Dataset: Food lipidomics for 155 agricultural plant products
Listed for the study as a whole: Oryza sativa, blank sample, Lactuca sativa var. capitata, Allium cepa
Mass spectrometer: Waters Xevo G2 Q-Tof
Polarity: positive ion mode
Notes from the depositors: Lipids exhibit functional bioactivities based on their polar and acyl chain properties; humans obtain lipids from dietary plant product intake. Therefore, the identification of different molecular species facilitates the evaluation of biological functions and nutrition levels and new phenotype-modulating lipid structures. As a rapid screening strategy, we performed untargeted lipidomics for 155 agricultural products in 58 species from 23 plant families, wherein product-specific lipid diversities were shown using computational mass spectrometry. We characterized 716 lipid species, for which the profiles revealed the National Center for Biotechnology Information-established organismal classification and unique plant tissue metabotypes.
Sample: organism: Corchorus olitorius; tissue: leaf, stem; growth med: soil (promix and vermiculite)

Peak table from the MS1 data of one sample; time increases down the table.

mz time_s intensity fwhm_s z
171.1472 728 5.9e2 4 -
671.4579 729 6.7e2 2 -
758.5661 729 4.2e2 2 -
128.1058 729 8.8e2 4 -
188.9582 729 8.2e2 7 -
871.5450 729 8.1e2 3 -
872.5714 729 4.2e2 1 -
151.1259 729 3.8e2 3 -
158.1537 729 5.3e2 3 -
392.2792 729 5.0e2 3 -
142.1248 729 4.5e2 5 -
691.5236 729 3.6e2 5 -
129.0976 729 3.4e2 4 -
712.4889 730 6.4e2 5 -
301.2220 730 4.8e2 3 -
718.5351 730 4.1e2 5 -
716.5033 730 4.1e2 2 -
918.9307 731 1.0e3 5 -
279.1611 731 3.7e2 7 -
427.3760 731 5.2e2 7 -
960.9667 731 5.0e2 2 -
1115.0352 731 1.0e3 2 -
691.4959 731 5.1e2 4 -
714.5045 731 8.5e2 3 -
167.0352 731 4.2e2 1 -
918.9169 732 1.2e3 6 -
960.9550 732 5.6e2 2 -
392.2844 732 5.6e2 1 -
716.5191 732 5.4e2 2 -
199.1667 732 4.0e2 6 -
199.1710 732 4.4e2 3 -
695.4702 733 6.1e2 2 -
893.5428 733 4.6e2 11 -
149.9296 733 1.1e3 1 -
961.9666 733 5.8e2 4 1
1156.0412 733 4.0e2 2 -
151.1234 734 6.3e2 5 -
207.1590 734 5.6e2 7 -
137.1089 734 3.6e2 3 -
689.4866 734 3.5e2 2 -
1205.8847 734 5.0e2 2 1
960.9328 734 4.8e2 2 -
156.1405 734 3.9e2 2 -
714.5015 735 9.1e2 3 -
171.1517 735 7.5e2 3 -
718.5313 735 3.5e2 2 -
1203.9117 735 4.5e2 2 -
1157.0220 735 3.9e2 2 -
139.1244 735 7.3e2 3 -
1205.9032 735 5.6e2 3 -
114.0923 735 7.9e2 7 -
918.9318 735 6.7e2 2 -
691.5095 735 5.0e2 4 -
872.5951 735 3.5e2 3 -
1158.0648 736 5.5e2 3 -
147.9325 736 1.3e3 3 -
279.1546 736 3.9e2 1 -
960.9493 736 4.7e2 3 -
712.4982 736 4.4e2 3 -
149.9306 736 9.5e2 2 -
188.9573 737 8.8e2 2 -
170.1229 737 6.9e2 2 -
114.0889 737 6.0e2 2 -
689.4969 737 4.0e2 4 -
301.2188 738 5.2e2 4 -
716.5260 738 5.0e2 4 -
575.4985 738 4.8e2 2 -
695.4582 738 4.1e2 3 -
125.1066 738 1.5e3 2 -
536.4330 739 4.6e2 4 -
171.1490 739 5.6e2 3 -
279.1623 739 3.7e2 3 -
142.1215 739 3.7e2 6 -
1158.0752 739 7.1e2 1 -
712.4854 739 5.1e2 1 -
710.4632 739 5.0e2 1 -
1115.0276 740 1.6e3 2 -
392.2885 740 6.1e2 4 -
139.1244 740 4.8e2 2 -
1156.0779 740 4.3e2 4 -
147.9294 740 1.0e3 3 -
199.1718 740 5.0e2 2 -
190.9580 741 8.6e2 3 -
129.1032 741 6.9e2 7 -
893.5474 741 5.8e2 2 1
871.5772 741 8.5e2 9 -
102.0930 741 4.5e2 2 -
251.1810 741 3.6e2 2 -
688.4934 742 6.1e2 4 -
114.0902 742 7.1e2 2 -
871.5651 742 6.3e2 7 -
691.4998 743 6.3e2 6 -
142.1248 743 3.5e2 5 -
190.9581 743 7.0e2 7 -
149.0181 743 3.7e2 3 -
690.5078 743 1.1e3 4 -
758.5373 743 3.4e2 2 -
892.5382 743 4.8e2 2 -
1157.0890 743 4.6e2 3 -
450.3566 744 4.6e2 12 -
